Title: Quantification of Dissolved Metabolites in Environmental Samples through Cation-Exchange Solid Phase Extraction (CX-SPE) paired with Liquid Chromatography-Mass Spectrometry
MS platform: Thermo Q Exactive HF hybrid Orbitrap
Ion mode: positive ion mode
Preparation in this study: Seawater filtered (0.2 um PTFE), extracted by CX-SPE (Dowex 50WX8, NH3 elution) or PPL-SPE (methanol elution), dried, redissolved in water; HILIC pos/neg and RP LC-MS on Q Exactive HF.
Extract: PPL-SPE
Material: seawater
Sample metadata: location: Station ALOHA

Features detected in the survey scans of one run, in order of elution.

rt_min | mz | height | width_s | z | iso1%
12.81 | 214.984 | 2.3e4 | 191 | - | -
12.82 | 165.071 | 1.9e4 | 15 | - | -
12.91 | 192.138 | 7.4e4 | 26 | - | -
12.91 | 140.118 | 1.7e4 | 125 | - | -
12.92 | 105.045 | 6.8e4 | 11 | - | -
12.92 | 322.867 | 1.8e4 | 85 | - | -
12.97 | 208.934 | 2.7e4 | 54 | - | -
12.97 | 304.900 | 1.8e4 | 21 | - | -
13.00 | 212.056 | 7.3e4 | 11 | - | -
13.04 | 270.109 | 3.0e4 | 12 | - | -
13.04 | 314.018 | 1.9e4 | 92 | - | -
13.07 | 126.128 | 2.0e4 | 31 | - | -
13.09 | 217.089 | 1.9e4 | 102 | - | -
13.10 | 186.912 | 2.1e4 | 105 | - | -
13.10 | 145.097 | 1.7e4 | 126 | - | -
13.15 | 165.071 | 2.0e4 | 15 | - | -
13.17 | 115.123 | 6.0e4 | 362 | - | -
13.17 | 252.025 | 3.2e4 | 101 | - | -
13.17 | 126.078 | 3.1e4 | 138 | - | -
13.17 | 84.081 | 1.8e4 | 104 | - | -
13.18 | 112.062 | 1.2e5 | 13 | - | -
13.18 | 96.056 | 6.9e4 | 18 | - | -
13.18 | 120.056 | 4.1e4 | 17 | - | -
13.18 | 230.916 | 3.0e4 | 62 | - | -
13.18 | 97.051 | 2.3e4 | 13 | - | -
13.18 | 85.051 | 2.1e4 | 16 | - | -
13.18 | 106.066 | 1.7e4 | 15 | - | -
13.30 | 105.045 | 6.9e4 | 30 | - | -
13.40 | 157.134 | 2.2e4 | 69 | - | -
13.42 | 402.016 | 1.8e4 | 89 | - | -
13.42 | 141.114 | 1.6e4 | 128 | - | -
13.45 | 296.052 | 3.6e4 | 98 | - | -
13.45 | 178.993 | 2.2e4 | 32 | - | -
13.45 | 290.884 | 1.9e4 | 106 | - | -
13.46 | 202.934 | 2.1e4 | 107 | - | -
13.46 | 200.975 | 1.7e4 | 31 | - | -
13.48 | 298.909 | 1.8e4 | 96 | - | -
13.56 | 274.910 | 9.2e4 | 103 | - | -
13.56 | 226.905 | 2.3e4 | 93 | - | -
13.63 | 162.929 | 2.0e4 | 110 | - | -
13.66 | 105.045 | 6.7e4 | 11 | - | -
13.66 | 266.173 | 1.7e4 | 33 | - | -
13.68 | 274.057 | 1.9e4 | 100 | - | -
13.70 | 78.956 | 4.2e4 | 232 | - | -
13.71 | 146.926 | 1.7e4 | 104 | - | -
13.73 | 275.091 | 1.8e4 | 113 | - | -
13.76 | 362.023 | 3.8e4 | 100 | - | -
13.76 | 213.094 | 2.0e4 | 7 | - | -
13.78 | 402.883 | 2.2e4 | 98 | - | -
13.78 | 95.044 | 1.8e4 | 80 | - | -
13.81 | 292.876 | 3.2e4 | 97 | - | -
13.81 | 422.869 | 1.9e4 | 70 | - | -
13.88 | 340.882 | 3.9e4 | 97 | - | -
13.88 | 250.025 | 1.9e4 | 59 | - | -
13.89 | 168.946 | 1.5e5 | 109 | - | -
13.89 | 318.901 | 2.8e4 | 67 | - | -
13.89 | 126.970 | 2.8e4 | 45 | - | -
13.91 | 380.874 | 1.8e4 | 41 | - | -
13.94 | 226.937 | 4.2e4 | 93 | - | -
13.94 | 540.211 | 2.1e4 | 94 | - | -
13.96 | 105.045 | 6.7e4 | 32 | - | -
13.97 | 140.986 | 7.2e4 | 55 | - | -
13.99 | 202.922 | 2.6e4 | 103 | - | -
14.01 | 296.918 | 2.2e4 | 94 | - | -
14.02 | 322.910 | 2.3e4 | 108 | - | -
14.02 | 192.123 | 1.7e4 | 24 | - | -
14.12 | 250.892 | 3.3e4 | 102 | - | -
14.14 | 186.944 | 9.9e4 | 105 | - | -
14.15 | 136.112 | 1.9e4 | 45 | - | -
14.15 | 151.035 | 1.7e4 | 52 | - | -
14.17 | 247.165 | 2.7e4 | 18 | - | -
14.19 | 292.908 | 2.3e4 | 100 | - | -
14.19 | 184.920 | 2.1e4 | 110 | - | -
14.20 | 144.113 | 2.0e4 | 102 | - | -
14.29 | 96.958 | 1.7e4 | 175 | - | -
14.30 | 120.973 | 5.1e4 | 115 | - | -
14.32 | 122.007 | 6.6e4 | 127 | - | -
14.35 | 165.071 | 2.0e4 | 65 | - | -
14.39 | 112.062 | 1.2e5 | 13 | - | -
14.39 | 120.056 | 5.3e4 | 10 | - | -
14.39 | 135.067 | 2.0e4 | 135 | - | -
14.40 | 96.056 | 7.8e4 | 16 | - | -
14.40 | 70.041 | 3.0e4 | 19 | - | -
14.40 | 97.051 | 2.8e4 | 12 | - | -
14.40 | 85.051 | 2.7e4 | 11 | - | -
14.40 | 244.202 | 2.2e4 | 25 | - | -
14.40 | 374.904 | 1.7e4 | 48 | - | -
14.43 | 105.045 | 6.4e4 | 56 | - | -
14.48 | 139.123 | 7.3e4 | 778 | - | -
14.48 | 302.905 | 1.6e4 | 11 | - | -
14.50 | 196.941 | 3.1e4 | 17 | - | -
14.50 | 262.913 | 2.0e4 | 18 | - | -
14.50 | 108.045 | 1.9e4 | 23 | - | -
14.50 | 285.229 | 1.9e4 | 78 | - | -
14.53 | 156.949 | 6.1e4 | 18 | - | -
14.53 | 134.967 | 3.2e4 | 19 | - | -
14.55 | 165.071 | 1.8e4 | 24 | - | -
14.58 | 310.877 | 3.0e4 | 25 | - | -
14.58 | 213.094 | 2.0e4 | 19 | - | -
14.60 | 276.898 | 3.2e4 | 16 | - | -
14.61 | 298.880 | 2.4e4 | 17 | - | -
14.61 | 376.008 | 2.4e4 | 30 | - | -
14.63 | 204.913 | 1.6e5 | 21 | - | -
14.63 | 184.181 | 2.3e4 | 254 | - | -
14.63 | 222.879 | 2.0e4 | 21 | - | -
14.65 | 270.885 | 5.8e4 | 25 | - | -
14.65 | 220.887 | 2.6e4 | 18 | - | -
14.66 | 223.945 | 4.1e4 | 19 | - | -
14.66 | 222.911 | 3.6e4 | 17 | - | -
14.66 | 166.916 | 3.1e4 | 21 | - | -
14.68 | 346.844 | 2.8e4 | 15 | - | -
14.70 | 109.102 | 2.0e4 | 55 | - | -
14.71 | 306.852 | 9.7e4 | 16 | - | -
14.71 | 180.894 | 6.8e4 | 19 | - | -
14.71 | 426.802 | 2.6e4 | 12 | - | -
14.76 | 322.826 | 2.2e4 | 14 | - | -
14.76 | 286.866 | 1.8e4 | 13 | - | -
14.78 | 404.819 | 8.2e4 | 26 | - | -
14.78 | 473.976 | 7.0e4 | 25 | - | -
14.78 | 524.770 | 3.5e4 | 12 | - | -
14.78 | 622.737 | 3.3e4 | 16 | - | -
14.78 | 593.926 | 3.2e4 | 21 | - | -
14.78 | 300.844 | 2.9e4 | 15 | - | -
14.78 | 591.403 | 2.0e4 | 26 | - | -
14.79 | 502.788 | 7.5e4 | 17 | - | -
14.79 | 401.870 | 2.7e4 | 17 | - | -
14.79 | 580.763 | 1.7e4 | 15 | - | -
14.81 | 60.067 | 9.1e4 | 762 | - | -
14.81 | 269.035 | 1.6e4 | 27 | - | -
14.81 | 189.114 | 1.6e4 | 98 | - | -
14.82 | 183.965 | 1.1e5 | 25 | - | -
14.82 | 354.026 | 1.1e5 | 35 | - | -
14.82 | 296.046 | 9.2e4 | 25 | - | -
14.82 | 194.085 | 9.0e4 | 26 | - | -
14.82 | 323.057 | 6.5e4 | 783 | - | -
14.82 | 252.138 | 5.1e4 | 17 | - | -
14.82 | 398.811 | 4.9e4 | 16 | - | -
14.82 | 732.774 | 2.2e4 | 10 | - | -
14.82 | 492.324 | 2.1e4 | 43 | - | -
14.82 | 213.160 | 1.8e4 | 377 | - | -
14.84 | 377.882 | 5.9e4 | 12 | - | -
14.84 | 384.832 | 3.5e4 | 15 | - | -
14.84 | 397.398 | 1.9e4 | 249 | - | -
14.86 | 340.865 | 5.5e4 | 25 | - | -
14.86 | 216.078 | 3.9e4 | 8 | - | -
14.86 | 612.825 | 3.4e4 | 11 | - | -
14.86 | 235.951 | 3.2e4 | 11 | - | -
14.86 | 221.008 | 3.1e4 | 13 | - | -
14.86 | 218.975 | 2.8e4 | 11 | - | -
14.86 | 179.010 | 2.7e4 | 9 | - | -
14.86 | 148.097 | 1.6e4 | 81 | - | -
14.87 | 217.077 | 1.1e5 | 9 | - | -
14.87 | 252.977 | 8.9e4 | 10 | - | -
14.87 | 372.926 | 5.3e4 | 10 | - | -
14.87 | 158.913 | 4.6e4 | 24 | - | -
14.87 | 497.832 | 4.3e4 | 12 | - | -
14.87 | 487.921 | 4.1e4 | 9 | - | -
14.87 | 602.914 | 3.7e4 | 8 | - | -
14.87 | 248.022 | 3.7e4 | 8 | - | -
14.87 | 367.971 | 3.3e4 | 9 | - | -
14.87 | 482.965 | 2.9e4 | 7 | - | -
14.87 | 475.836 | 2.8e4 | 12 | - | -
14.87 | 722.863 | 2.4e4 | 8 | - | -
14.87 | 260.001 | 2.2e4 | 9 | - | -
14.87 | 597.959 | 2.1e4 | 6 | - | -
14.87 | 533.350 | 1.7e4 | 13 | - | -
14.87 | 742.684 | 1.7e4 | 14 | - | -
14.89 | 133.028 | 1.6e5 | 9 | - | -
14.89 | 202.997 | 9.1e4 | 14 | - | -
14.89 | 244.024 | 8.1e4 | 15 | 1 | 16
14.89 | 240.906 | 7.1e4 | 14 | - | -
14.89 | 290.072 | 4.8e4 | 9 | - | -
14.89 | 223.977 | 4.0e4 | 17 | - | -
14.89 | 727.819 | 2.2e4 | 10 | - | -
14.89 | 717.908 | 1.8e4 | 9 | - | -
14.90 | 257.933 | 1.3e5 | 13 | - | -
14.90 | 607.870 | 4.0e4 | 9 | - | -
14.90 | 292.014 | 3.1e4 | 16 | - | -
14.90 | 617.781 | 3.1e4 | 14 | - | -
14.90 | 480.792 | 1.9e4 | 12 | - | -
14.90 | 97.065 | 1.9e4 | 168 | - | -
14.90 | 127.050 | 1.7e4 | 68 | - | -
14.92 | 220.916 | 1.1e5 | 22 | - | -
14.92 | 278.862 | 7.9e4 | 19 | - | -
14.92 | 264.884 | 5.6e4 | 21 | - | -
14.92 | 492.876 | 4.7e4 | 11 | - | -
14.92 | 460.815 | 4.1e4 | 22 | - | -
14.92 | 470.881 | 2.7e4 | 11 | - | -
14.92 | 276.964 | 2.2e4 | 12 | - | -
14.94 | 518.761 | 2.3e4 | 16 | - | -
14.94 | 312.041 | 2.2e4 | 20 | - | -
14.98 | 286.866 | 1.9e4 | 8 | - | -
15.00 | 224.979 | 5.4e4 | 57 | - | -
15.00 | 303.902 | 2.7e4 | 17 | - | -
15.00 | 426.802 | 2.7e4 | 9 | - | -
15.02 | 306.852 | 8.7e4 | 24 | - | -
15.02 | 223.945 | 4.3e4 | 74 | - | -
15.02 | 220.887 | 2.5e4 | 67 | - | -
15.02 | 325.884 | 1.9e4 | 14 | - | -
15.02 | 324.850 | 1.7e4 | 13 | - | -
